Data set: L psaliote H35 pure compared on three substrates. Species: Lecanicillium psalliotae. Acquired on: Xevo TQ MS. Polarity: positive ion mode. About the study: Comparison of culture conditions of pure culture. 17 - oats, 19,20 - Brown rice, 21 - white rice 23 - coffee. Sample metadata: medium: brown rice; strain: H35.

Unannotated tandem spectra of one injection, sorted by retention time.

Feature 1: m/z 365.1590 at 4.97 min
    258.023 0.559
    301.173 0.729
    321.126 0.642
    325.072 0.671
    326.133 0.690
    326.968 0.660
    327.144 1.000
    327.167 0.608
    347.179 0.973
    349.195 0.619

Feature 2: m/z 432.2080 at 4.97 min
    124.114 0.225
    145.052 0.561
    202.181 1.000
    218.102 0.426
    349.145 0.647
    392.126 0.233
    393.220 0.340
    393.296 0.303
    417.174 0.234
    417.324 0.232

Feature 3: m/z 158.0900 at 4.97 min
    117.069 0.089
    129.074 0.191
    133.065 0.104
    133.101 0.108
    141.072 0.135
    142.076 1.000
    143.085 0.100
    144.086 0.165
    144.096 0.326
    158.093 0.235

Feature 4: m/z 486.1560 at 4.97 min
    135.117 0.689
    163.109 0.941
    221.975 0.681
    321.186 0.594
    362.118 0.681
    401.143 0.688
    449.255 0.738
    467.313 0.827
    469.298 0.937
    478.783 1.000

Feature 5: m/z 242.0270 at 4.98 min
    125.095 0.272
    145.105 0.287
    159.116 0.356
    183.085 1.000
    185.128 0.903
    187.087 0.321
    199.115 0.460
    201.023 0.284
    204.051 0.624
    225.097 0.278

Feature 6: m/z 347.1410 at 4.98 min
    105.071 0.511
    187.148 0.333
    227.039 0.338
    265.056 0.420
    267.067 0.831
    301.187 1.000
    305.079 0.353
    306.116 0.325
    329.165 0.313
    331.151 0.336

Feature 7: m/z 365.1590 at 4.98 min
    281.133 0.712
    301.176 0.613
    308.122 0.639
    325.119 0.685
    325.159 0.510
    326.150 0.584
    327.076 0.576
    327.142 1.000
    327.160 0.877
    347.182 0.751

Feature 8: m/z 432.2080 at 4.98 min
    223.061 0.521
    224.063 0.184
    236.083 0.319
    239.091 0.191
    261.136 0.203
    262.126 0.233
    282.092 0.170
    306.113 0.425
    350.101 0.564
    352.101 1.000

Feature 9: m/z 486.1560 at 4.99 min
    147.117 0.533
    209.171 0.508
    213.120 0.676
    281.054 0.484
    445.182 0.699
    445.257 1.000
    447.224 0.471
    461.067 0.444
    469.267 0.454
    469.334 0.451

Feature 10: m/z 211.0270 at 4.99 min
    86.961 0.262
    130.939 0.293
    131.932 1.000
    153.067 0.267
    168.090 0.488
    169.100 0.687
    170.980 0.298
    171.058 0.283
    196.124 0.504
    197.132 0.283

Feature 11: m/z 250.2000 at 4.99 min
    109.103 0.228
    159.118 0.222
    165.050 0.594
    173.088 0.297
    194.098 0.225
    209.041 1.000
    210.991 0.232
    211.056 0.238
    225.166 0.268
    225.201 0.281

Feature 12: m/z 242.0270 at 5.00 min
    104.062 0.576
    130.074 0.608
    133.070 1.000
    161.047 0.592
    163.006 0.864
    185.042 0.504
    185.097 0.584
    185.133 0.560
    199.150 0.952
    203.036 0.496

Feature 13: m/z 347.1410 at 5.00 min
    223.101 0.362
    255.217 0.375
    267.066 0.481
    305.123 0.411
    306.066 0.747
    306.119 0.793
    309.129 0.881
    309.161 1.000
    329.215 0.418
    331.185 0.507

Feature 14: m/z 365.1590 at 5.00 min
    236.074 0.705
    281.137 1.000
    303.189 0.428
    309.151 0.539
    323.104 0.484
    323.132 0.582
    325.121 0.718
    327.135 0.650
    347.191 0.807
    349.188 0.517

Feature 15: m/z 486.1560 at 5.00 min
    159.119 0.579
    226.129 0.478
    284.229 0.666
    353.101 0.521
    447.124 1.000
    452.337 0.593
    468.298 0.898
    469.184 0.702
    471.219 0.478
    471.326 0.469

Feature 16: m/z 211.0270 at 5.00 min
    120.092 0.430
    126.986 0.389
    128.959 0.578
    131.929 0.590
    167.095 0.399
    169.105 0.434
    171.023 0.752
    172.166 1.000
    183.114 0.434
    193.963 0.868

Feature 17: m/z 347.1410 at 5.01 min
    181.107 0.066
    188.013 0.089
    224.080 0.047
    264.060 0.048
    284.295 1.000
    285.300 0.227
    303.132 0.067
    307.120 0.053
    309.125 0.136
    328.317 0.094

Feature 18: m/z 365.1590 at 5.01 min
    177.128 0.497
    193.114 0.579
    206.968 0.516
    324.136 0.523
    327.075 1.000
    327.105 0.598
    337.113 0.497
    349.155 0.860
    349.243 0.566
    351.176 0.842

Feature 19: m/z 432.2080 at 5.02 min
    289.185 0.202
    304.122 0.276
    328.004 0.399
    349.113 1.000
    349.161 0.212
    351.107 0.432
    351.223 0.327
    352.114 0.250
    405.142 0.223
    418.114 0.204

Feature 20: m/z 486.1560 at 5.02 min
    231.109 0.470
    371.185 0.483
    422.281 0.404
    441.245 0.607
    447.035 0.387
    451.313 0.372
    461.171 0.727
    469.290 1.000
    470.331 0.507
    471.301 0.507

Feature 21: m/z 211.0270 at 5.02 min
    128.952 0.084
    131.930 0.191
    143.087 0.171
    170.113 0.085
    170.997 0.086
    171.026 0.081
    172.171 1.000
    186.055 0.083
    195.118 0.104
    196.127 0.095

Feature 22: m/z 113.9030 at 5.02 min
    71.082 0.161
    75.027 0.179
    89.031 1.000
    91.055 0.138

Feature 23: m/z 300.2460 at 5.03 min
    172.864 0.296
    189.096 0.232
    194.113 0.217
    240.266 0.463
    249.126 0.246
    264.264 0.231
    270.261 0.228
    270.280 0.556
    282.280 1.000
    283.281 0.330

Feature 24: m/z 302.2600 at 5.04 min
    119.087 0.171
    145.102 0.162
    215.142 0.244
    240.268 1.000
    241.270 0.306
    265.059 0.146
    283.169 0.251
    284.294 0.244
    285.301 0.161
    302.258 0.179

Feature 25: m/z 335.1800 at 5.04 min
    186.054 0.249
    207.065 0.210
    253.048 0.267
    277.191 0.176
    279.092 0.234
    294.090 0.260
    295.110 0.167
    316.233 0.300
    317.136 0.273
    335.180 1.000

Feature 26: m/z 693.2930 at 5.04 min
    184.079 1.000
    270.052 0.646
    341.228 0.467
    342.173 0.490
    367.142 0.462
    399.977 0.444
    521.147 0.443
    559.595 0.738
    571.423 0.628
    676.218 0.496

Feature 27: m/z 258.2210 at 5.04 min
    119.083 0.473
    133.002 0.649
    187.112 0.643
    199.148 0.962
    201.166 0.671
    218.103 0.479
    220.176 0.693
    240.267 1.000
    241.190 0.621
    242.117 0.464

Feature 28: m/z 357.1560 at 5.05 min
    142.990 0.246
    239.073 0.277
    278.066 0.318
    301.139 0.246
    316.061 0.238
    317.167 0.312
    317.214 1.000
    318.219 0.462
    319.116 0.283
    339.197 0.255

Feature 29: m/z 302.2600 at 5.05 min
    157.104 0.088
    159.116 0.112
    198.133 0.115
    215.921 0.069
    223.144 0.080
    240.270 1.000
    241.161 0.111
    241.274 0.193
    255.176 0.121
    283.170 0.322

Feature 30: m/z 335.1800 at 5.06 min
    192.020 0.313
    193.093 0.341
    217.069 0.871
    219.135 0.366
    253.055 0.608
    293.117 0.348
    295.107 0.377
    297.073 0.795
    319.184 0.397
    335.177 1.000

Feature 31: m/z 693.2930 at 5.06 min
    128.999 0.580
    234.997 0.580
    237.077 0.500
    409.135 1.000
    534.360 0.527
    552.596 0.607
    629.422 0.697
    647.332 0.830
    654.048 0.839
    691.453 0.604

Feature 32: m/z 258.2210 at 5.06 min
    133.003 1.000
    133.103 0.622
    135.116 0.590
    159.081 0.632
    171.118 0.761
    175.079 0.650
    183.118 0.966
    230.202 0.675
    231.177 0.615
    255.085 0.683

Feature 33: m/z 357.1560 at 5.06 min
    153.063 0.526
    161.102 0.536
    213.170 0.531
    263.241 0.483
    272.159 0.498
    316.209 0.564
    317.182 0.664
    317.216 0.443
    318.131 1.000
    357.160 0.802

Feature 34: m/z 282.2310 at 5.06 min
    172.038 0.429
    172.861 1.000
    183.921 0.439
    187.109 0.789
    197.135 0.419
    200.855 0.463
    213.893 0.740
    239.173 0.449
    241.168 0.801
    243.090 0.463

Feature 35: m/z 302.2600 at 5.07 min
    95.084 0.090
    185.129 0.187
    215.139 0.089
    217.155 0.077
    219.063 0.100
    231.896 0.096
    240.268 1.000
    241.161 0.083
    241.271 0.084
    265.108 0.083

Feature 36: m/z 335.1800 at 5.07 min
    135.124 0.355
    196.118 0.355
    250.052 0.392
    253.105 0.312
    291.189 0.306
    297.084 0.300
    297.124 0.320
    303.199 0.371
    320.170 0.470
    335.185 1.000

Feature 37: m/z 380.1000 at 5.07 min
    225.003 0.035
    319.225 0.043
    337.190 0.064
    337.294 0.034
    339.093 0.086
    339.168 0.075
    341.174 1.000
    342.126 0.032
    342.175 0.224
    343.180 0.035

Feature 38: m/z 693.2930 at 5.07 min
    102.094 0.818
    177.092 0.433
    367.114 0.470
    466.169 0.485
    519.632 0.485
    540.162 1.000
    626.578 0.515
    676.595 0.702
    677.359 0.918
    679.279 0.522

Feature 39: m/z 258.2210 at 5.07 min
    157.101 0.776
    159.118 0.348
    174.137 0.406
    175.144 0.388
    197.135 0.635
    214.118 0.730
    215.143 0.563
    217.091 0.604
    241.160 0.359
    244.132 1.000

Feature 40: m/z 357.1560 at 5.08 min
    124.039 1.000
    127.112 0.493
    138.986 0.670
    271.135 0.489
    315.152 0.507
    317.098 0.686
    317.210 0.996
    320.063 0.756
    338.211 0.493
    342.300 0.519

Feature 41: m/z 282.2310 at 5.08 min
    167.089 0.857
    189.171 0.654
    200.859 0.666
    226.169 0.558
    239.183 0.552
    240.061 0.732
    241.074 0.758
    243.085 0.648
    243.165 0.600
    253.079 1.000

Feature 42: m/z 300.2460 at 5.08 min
    117.071 0.312
    131.087 0.310
    133.103 0.217
    186.135 0.232
    216.906 0.211
    240.271 1.000
    261.146 0.242
    273.149 0.245
    283.163 0.221
    285.216 0.246

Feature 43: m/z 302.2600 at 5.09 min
    216.039 0.556
    222.010 0.719
    240.270 1.000
    241.280 0.455
    264.066 0.488
    264.086 0.402
    273.226 0.577
    283.168 0.427
    285.157 0.717
    286.085 0.373

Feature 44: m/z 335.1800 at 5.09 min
    253.051 0.113
    253.066 0.204
    279.014 0.104
    289.127 0.121
    301.130 0.115
    303.187 0.110
    306.124 0.109
    320.227 0.106
    321.183 0.141
    335.185 1.000

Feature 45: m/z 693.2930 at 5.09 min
    95.093 1.000
    125.093 0.607
    147.113 0.786
    357.231 0.936
    365.171 0.750
    540.155 0.595
    600.146 0.576
    606.193 0.667
    641.328 0.696
    647.343 0.756

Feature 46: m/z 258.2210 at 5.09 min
    119.086 0.047
    131.085 0.036
    145.104 0.031
    146.061 0.065
    159.121 0.034
    161.130 0.030
    171.115 0.026
    216.138 0.244
    217.092 0.023
    244.133 1.000

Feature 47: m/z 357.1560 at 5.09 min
    109.062 0.476
    131.089 0.388
    201.075 0.384
    233.120 0.560
    277.052 0.675
    319.099 1.000
    320.133 0.540
    341.212 0.578
    343.152 0.480
    357.154 0.404

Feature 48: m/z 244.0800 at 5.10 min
    60.969 0.063
    132.043 0.063
    146.058 0.145
    146.068 0.118
    174.094 0.066
    185.133 0.061
    216.140 1.000
    217.142 0.145
    226.121 0.090
    227.174 0.063

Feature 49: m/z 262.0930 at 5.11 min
    121.098 0.040
    134.060 0.045
    137.060 0.028
    146.064 0.073
    193.049 0.060
    207.986 0.035
    216.140 0.332
    222.026 0.040
    244.135 1.000
    245.135 0.114

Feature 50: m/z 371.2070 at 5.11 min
    149.094 0.372
    154.116 0.358
    170.012 0.348
    287.164 0.447
    329.197 0.540
    331.135 0.657
    331.155 0.430
    333.165 1.000
    333.200 0.681
    353.194 0.684

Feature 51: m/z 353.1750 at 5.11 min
    121.104 0.130
    195.022 0.225
    227.085 0.121
    237.105 0.142
    254.867 0.156
    265.109 0.150
    306.180 0.180
    335.178 1.000
    337.155 0.162
    337.204 0.235

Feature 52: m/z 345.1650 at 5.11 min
    172.866 0.251
    176.960 0.188
    249.055 0.278
    287.184 0.264
    299.088 0.226
    305.209 0.222
    307.153 0.309
    330.213 0.274
    331.147 0.353
    345.160 1.000

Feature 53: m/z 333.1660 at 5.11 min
    109.100 0.424
    175.114 0.627
    228.157 0.844
    229.165 0.577
    253.053 0.404
    277.169 0.447
    315.199 1.000
    317.205 0.938
    318.202 0.542
    333.167 0.694

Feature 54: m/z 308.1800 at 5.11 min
    149.027 0.564
    193.050 0.363
    225.154 0.268
    227.039 1.000
    227.089 0.388
    281.184 0.309
    289.180 0.346
    290.216 0.417
    291.196 0.350
    308.181 0.356

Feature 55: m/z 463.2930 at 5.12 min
    187.108 0.305
    215.112 0.626
    234.122 0.502
    339.977 0.281
    383.147 1.000
    413.015 0.345
    417.267 0.369
    419.234 0.271
    424.167 0.332
    447.198 0.253

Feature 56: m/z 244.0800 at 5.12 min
    131.086 0.702
    143.083 0.654
    159.121 0.670
    171.114 0.500
    173.131 0.508
    200.044 0.605
    202.142 1.000
    206.903 0.784
    216.141 0.722
    244.078 0.847

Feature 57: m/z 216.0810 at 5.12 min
    96.966 1.000
    136.988 0.401
    161.094 0.333
    166.053 0.303
    171.113 0.771
    173.134 0.304
    178.016 0.885
    199.114 0.682
    199.151 0.342
    203.105 0.519

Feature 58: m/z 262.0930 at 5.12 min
    131.084 0.201
    149.022 0.266
    180.082 0.208
    193.051 1.000
    201.122 0.504
    220.050 0.235
    220.141 0.262
    223.035 0.204
    225.070 0.213
    244.134 0.299

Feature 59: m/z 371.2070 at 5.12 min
    277.094 0.215
    329.163 0.204
    330.128 0.209
    331.153 0.224
    333.067 1.000
    333.168 0.558
    333.204 0.748
    353.196 0.197
    354.185 0.197
    371.211 0.491

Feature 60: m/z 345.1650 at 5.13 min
    159.120 0.117
    215.106 0.167
    223.098 0.174
    229.118 0.218
    263.086 0.115
    265.053 0.218
    267.065 0.191
    281.148 0.199
    307.147 0.131
    345.166 1.000

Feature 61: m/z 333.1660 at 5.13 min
    220.046 0.238
    228.241 0.208
    253.049 0.459
    279.018 0.313
    293.033 0.252
    293.133 0.217
    295.028 0.198
    295.053 0.429
    295.120 0.231
    333.164 1.000

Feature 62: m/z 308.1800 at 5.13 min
    143.081 0.308
    149.021 0.367
    194.045 0.318
    227.034 1.000
    227.083 0.580
    265.067 0.503
    267.075 0.489
    276.202 0.332
    291.197 0.638
    293.182 0.314

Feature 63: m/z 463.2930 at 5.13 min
    133.104 0.305
    237.178 0.324
    335.028 0.360
    342.107 0.400
    389.280 0.335
    410.319 0.487
    421.169 0.691
    425.203 0.504
    446.343 0.388
    449.256 1.000

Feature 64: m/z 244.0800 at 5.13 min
    136.049 0.351
    147.116 0.412
    187.096 0.363
    187.151 0.400
    201.091 0.307
    201.171 0.311
    203.106 0.675
    207.021 1.000
    225.086 0.368
    227.144 0.444

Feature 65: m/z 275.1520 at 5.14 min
    179.108 0.095
    201.047 0.038
    235.017 0.028
    235.170 1.000
    236.173 0.147

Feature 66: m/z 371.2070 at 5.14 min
    247.039 0.024
    250.029 0.113
    274.052 0.108
    277.013 0.026
    292.041 0.050
    300.033 0.036
    318.042 0.028
    331.071 0.061
    333.067 1.000
    334.067 0.116

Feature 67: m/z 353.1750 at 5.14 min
    145.108 0.324
    251.199 0.368
    313.146 0.505
    313.165 0.472
    315.195 0.479
    316.065 0.579
    316.216 0.354
    335.175 1.000
    335.192 0.410
    337.200 0.346

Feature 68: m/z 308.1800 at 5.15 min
    156.895 0.313
    158.995 0.300
    193.050 0.529
    227.038 1.000
    267.060 0.389
    268.116 0.326
    269.028 0.588
    269.042 0.452
    291.204 0.441
    293.216 0.545

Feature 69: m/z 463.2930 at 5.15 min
    157.106 0.219
    184.071 0.357
    338.008 0.164
    383.146 0.233
    385.145 0.175
    420.257 0.196
    423.172 0.456
    425.136 0.182
    445.254 0.270
    463.299 1.000

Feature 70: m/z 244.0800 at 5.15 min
    165.006 0.346
    184.091 0.577
    186.095 0.715
    187.107 0.396
    203.065 0.574
    203.108 0.592
    207.021 1.000
    207.032 0.751
    226.072 0.346
    241.108 0.369

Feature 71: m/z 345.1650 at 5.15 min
    145.103 0.229
    171.117 0.195
    259.062 0.328
    263.067 0.222
    265.064 0.218
    285.144 0.248
    305.089 0.277
    307.106 0.255
    307.147 0.417
    345.168 1.000

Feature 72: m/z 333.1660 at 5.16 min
    185.001 0.253
    265.010 0.450
    267.018 0.304
    279.016 0.425
    291.078 1.000
    293.031 0.662
    293.091 0.313
    295.047 0.685
    315.196 0.383
    316.196 0.267

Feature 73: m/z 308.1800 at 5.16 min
    163.113 0.183
    198.103 0.166
    209.027 0.179
    225.020 0.160
    227.038 1.000
    229.038 0.517
    263.087 0.367
    265.072 0.339
    267.038 0.168
    269.092 0.379

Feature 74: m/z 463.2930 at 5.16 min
    121.979 0.452
    184.074 1.000
    278.073 0.352
    353.189 0.609
    376.949 0.352
    382.153 0.433
    423.134 0.426
    445.268 0.389
    446.228 0.347
    448.280 0.408

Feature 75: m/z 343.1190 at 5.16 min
    209.096 0.098
    255.102 0.121
    255.136 0.079
    256.146 0.346
    273.112 0.514
    274.114 0.077
    284.140 1.000
    285.144 0.179
    297.147 0.171
    315.162 0.190

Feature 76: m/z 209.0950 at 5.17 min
    124.987 0.098
    128.949 0.083
    166.075 0.066
    167.094 0.094
    170.107 0.076
    170.995 0.100
    193.121 0.282
    194.123 0.074
    195.083 0.139
    209.095 1.000

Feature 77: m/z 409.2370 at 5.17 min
    321.151 0.306
    349.166 0.317
    367.142 1.000
    367.209 0.886
    369.150 0.539
    369.169 0.758
    390.176 0.674
    393.274 0.584
    394.194 0.630
    394.216 0.345

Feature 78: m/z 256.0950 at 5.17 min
    145.064 0.093
    147.116 0.117
    185.098 0.111
    195.119 0.101
    196.083 0.079
    199.081 0.081
    213.092 0.167
    214.095 0.107
    241.124 1.000
    242.134 0.088

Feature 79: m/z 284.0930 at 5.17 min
    133.100 0.027
    159.970 0.038
    214.093 0.028
    241.124 0.105
    242.123 0.027
    243.078 0.035
    256.145 1.000
    257.143 0.053
    257.160 0.036
    269.128 0.028

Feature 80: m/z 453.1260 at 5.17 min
    149.093 0.472
    202.149 0.430
    244.137 0.501
    391.253 0.441
    414.140 0.546
    419.322 0.525
    435.285 1.000
    435.329 0.551
    437.304 0.732
    438.236 0.476

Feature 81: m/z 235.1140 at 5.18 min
    152.990 0.610
    166.087 0.448
    174.071 0.707
    175.089 0.546
    179.094 0.517
    179.109 1.000
    183.115 0.442
    195.062 0.444
    195.931 0.787
    221.123 0.559

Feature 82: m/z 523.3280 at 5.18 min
    184.074 0.061
    201.159 0.028
    238.175 0.017
    317.198 0.017
    335.222 0.035
    489.283 0.038
    490.283 0.025
    505.297 0.070
    507.275 0.024
    523.325 1.000

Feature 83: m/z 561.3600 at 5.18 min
    133.065 0.509
    145.100 0.695
    202.047 1.000
    209.117 0.466
    260.108 0.503
    369.951 0.534
    378.949 0.677
    429.251 0.546
    524.076 0.501
    543.327 0.621

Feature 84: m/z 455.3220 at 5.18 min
    184.132 0.374
    202.144 0.521
    284.168 0.358
    402.144 0.300
    414.158 0.828
    415.166 1.000
    417.158 0.459
    439.320 0.381
    440.214 0.414
    455.320 0.657

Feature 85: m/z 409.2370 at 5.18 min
    185.009 0.313
    349.143 0.353
    367.151 0.802
    368.145 0.554
    369.134 0.407
    369.165 1.000
    370.164 0.368
    371.153 0.391
    376.192 0.792
    394.199 0.894

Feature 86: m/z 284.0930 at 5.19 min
    137.020 0.285
    149.021 0.727
    165.013 0.894
    167.996 1.000
    177.001 0.661
    193.045 0.760
    205.034 0.631
    245.078 0.323
    256.147 0.830
    265.197 0.330

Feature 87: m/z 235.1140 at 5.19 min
    142.074 0.594
    166.078 0.703
    179.028 0.695
    193.002 0.522
    193.039 0.621
    194.010 0.517
    195.930 1.000
    197.050 0.558
    197.934 0.522
    205.089 0.637

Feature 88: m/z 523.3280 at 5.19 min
    184.076 0.073
    269.121 0.040
    321.065 0.072
    335.215 0.046
    459.300 0.047
    486.258 0.045
    505.310 0.042
    506.328 0.043
    507.287 0.048
    523.322 1.000

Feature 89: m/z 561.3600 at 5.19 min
    149.025 1.000
    277.025 0.264
    297.140 0.156
    302.183 0.162
    303.178 0.137
    401.230 0.138
    435.154 0.269
    521.192 0.189
    543.242 0.156
    545.327 0.188

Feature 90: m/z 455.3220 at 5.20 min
    199.145 0.645
    202.143 0.593
    261.145 0.678
    368.116 1.000
    411.167 0.574
    413.235 0.716
    415.156 0.730
    417.158 0.962
    439.286 0.772
    439.314 0.690

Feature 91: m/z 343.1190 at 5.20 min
    149.025 0.332
    160.007 0.255
    172.859 0.296
    189.129 0.281
    219.177 0.278
    261.059 0.304
    298.181 1.000
    299.190 0.313
    301.078 0.831
    301.176 0.851

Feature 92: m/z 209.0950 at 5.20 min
    126.971 0.318
    128.947 0.428
    165.077 0.391
    169.010 0.539
    169.038 0.314
    170.998 0.818
    171.121 0.455
    193.123 1.000
    196.125 0.672
    209.098 0.518

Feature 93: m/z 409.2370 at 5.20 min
    170.995 0.260
    185.011 0.234
    279.100 0.356
    349.148 0.220
    367.156 0.586
    367.204 0.178
    368.160 0.186
    369.158 1.000
    370.164 0.246
    371.150 0.293

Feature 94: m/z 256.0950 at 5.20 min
    121.026 0.908
    133.058 0.390
    136.925 0.444
    149.016 0.459
    149.028 1.000
    158.056 0.585
    185.136 0.466
    193.008 0.569
    241.113 0.401
    241.128 0.473

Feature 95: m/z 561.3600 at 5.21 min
    231.136 0.489
    349.062 0.415
    441.796 0.410
    488.182 0.513
    517.290 0.447
    521.116 0.420
    522.152 0.512
    543.333 0.859
    545.313 1.000
    546.304 0.387

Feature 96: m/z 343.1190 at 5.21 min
    133.102 0.380
    149.020 0.602
    205.016 0.587
    258.870 0.384
    298.178 0.481
    301.077 1.000
    301.093 0.467
    301.183 0.398
    303.057 0.402
    305.103 0.389

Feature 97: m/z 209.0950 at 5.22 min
    96.959 0.932
    105.076 0.851
    128.950 0.810
    151.110 0.898
    168.979 0.662
    170.102 0.593
    170.996 1.000
    172.173 0.622
    193.102 0.742
    196.139 0.760

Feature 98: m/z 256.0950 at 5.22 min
    119.090 0.985
    133.001 0.629
    133.099 1.000
    159.116 0.610
    169.103 0.621
    185.096 0.939
    186.103 0.631
    187.113 0.831
    196.976 0.689
    199.148 0.629

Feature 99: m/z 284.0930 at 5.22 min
    119.087 1.000
    190.004 0.365
    206.042 0.456
    213.131 0.397
    213.886 0.436
    227.140 0.479
    243.142 0.402
    254.283 0.518
    269.194 0.438
    279.101 0.369

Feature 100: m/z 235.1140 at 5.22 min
    124.932 0.329
    165.046 0.292
    166.815 0.410
    167.001 0.518
    167.098 0.426
    174.066 0.238
    195.118 0.298
    195.930 1.000
    197.928 0.615
    217.082 0.238

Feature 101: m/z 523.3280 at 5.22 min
    184.073 0.043
    234.122 0.102
    317.204 0.052
    335.219 0.446
    336.224 0.057
    483.289 0.048
    489.273 0.049
    506.301 0.081
    508.329 0.047
    523.323 1.000

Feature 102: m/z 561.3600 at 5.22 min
    175.152 0.719
    401.200 0.735
    429.413 0.719
    441.800 0.699
    476.310 0.950
    517.315 0.733
    522.250 0.698
    543.325 1.000
    544.293 0.743
    545.332 0.778

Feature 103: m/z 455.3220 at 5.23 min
    212.160 0.455
    273.129 0.302
    274.218 0.308
    285.099 0.328
    343.173 0.270
    375.142 0.295
    413.340 0.294
    437.271 0.258
    437.304 0.702
    455.326 1.000

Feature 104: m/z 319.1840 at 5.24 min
    95.086 0.427
    123.000 0.443
    135.117 0.453
    175.147 0.642
    235.099 0.540
    238.079 0.637
    277.976 0.529
    279.086 0.980
    279.102 0.470
    305.168 1.000

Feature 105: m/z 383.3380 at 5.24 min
    133.102 0.910
    138.126 0.512
    147.118 1.000
    199.155 0.604
    224.092 0.558
    225.169 0.520
    237.083 0.581
    339.212 0.975
    345.126 0.585
    365.218 0.800

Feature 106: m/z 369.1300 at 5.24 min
    149.023 0.505
    170.988 0.441
    235.930 0.398
    254.246 0.709
    327.080 0.729
    327.192 0.402
    329.172 1.000
    331.132 0.392
    331.191 0.549
    354.249 0.617

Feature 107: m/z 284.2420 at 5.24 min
    146.142 0.548
    177.169 0.512
    185.130 0.601
    205.910 0.492
    213.127 0.539
    227.148 0.458
    239.190 0.690
    243.077 1.000
    246.080 0.649
    254.285 0.634

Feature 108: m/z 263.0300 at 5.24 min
    89.037 0.773
    149.026 0.737
    171.055 0.763
    177.169 0.590
    187.871 0.529
    193.056 0.905
    207.117 1.000
    223.058 0.548
    225.075 0.570
    231.213 0.549

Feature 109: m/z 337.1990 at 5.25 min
    149.025 0.537
    159.119 0.217
    208.006 0.306
    209.135 0.246
    239.117 0.200
    249.062 0.259
    265.161 0.199
    295.068 0.238
    297.155 0.209
    337.198 1.000

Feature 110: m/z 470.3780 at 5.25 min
    159.115 0.060
    161.130 0.059
    198.147 0.147
    216.162 0.483
    298.279 0.076
    429.116 0.059
    452.374 0.102
    453.252 0.108
    453.337 0.057
    470.383 1.000

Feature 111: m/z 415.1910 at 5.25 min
    97.102 0.985
    107.085 0.954
    125.095 0.853
    186.182 0.581
    227.127 0.781
    333.181 1.000
    375.134 0.611
    376.194 0.652
    377.143 0.809
    397.242 0.999

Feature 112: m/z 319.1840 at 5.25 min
    209.266 0.160
    241.054 0.279
    279.092 0.676
    280.915 0.193
    281.100 0.223
    281.133 0.206
    300.195 0.160
    304.183 0.532
    304.201 0.219
    319.187 1.000

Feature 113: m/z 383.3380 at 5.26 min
    95.088 0.232
    123.089 0.255
    133.104 0.224
    147.116 0.224
    149.131 0.221
    209.060 1.000
    277.164 0.285
    331.077 0.255
    365.197 0.223
    368.356 0.335

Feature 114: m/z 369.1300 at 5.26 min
    147.044 0.791
    156.997 0.751
    159.121 0.621
    170.999 0.734
    277.175 0.584
    277.215 0.854
    326.976 0.609
    327.079 0.785
    329.121 1.000
    352.137 0.603

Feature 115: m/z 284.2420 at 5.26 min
    153.019 0.239
    173.092 0.280
    202.043 0.330
    223.150 0.248
    225.072 0.378
    227.077 0.232
    242.162 0.194
    243.078 1.000
    252.145 0.213
    265.151 0.203

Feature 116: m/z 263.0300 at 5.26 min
    109.099 0.446
    111.084 0.367
    180.025 0.490
    193.053 0.495
    195.903 0.456
    217.076 1.000
    225.072 0.489
    246.150 0.348
    247.127 0.432
    261.145 0.622

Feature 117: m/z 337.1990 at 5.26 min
    162.106 0.509
    173.137 0.555
    185.131 0.520
    189.103 0.611
    219.009 0.629
    281.184 0.525
    283.264 0.678
    297.143 0.611
    299.142 0.832
    337.198 1.000

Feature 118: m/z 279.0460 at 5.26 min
    110.078 0.053
    119.089 0.052
    147.119 0.046
    172.862 0.044
    173.134 0.048
    201.046 1.000
    202.050 0.086
    222.073 0.055
    245.138 0.070
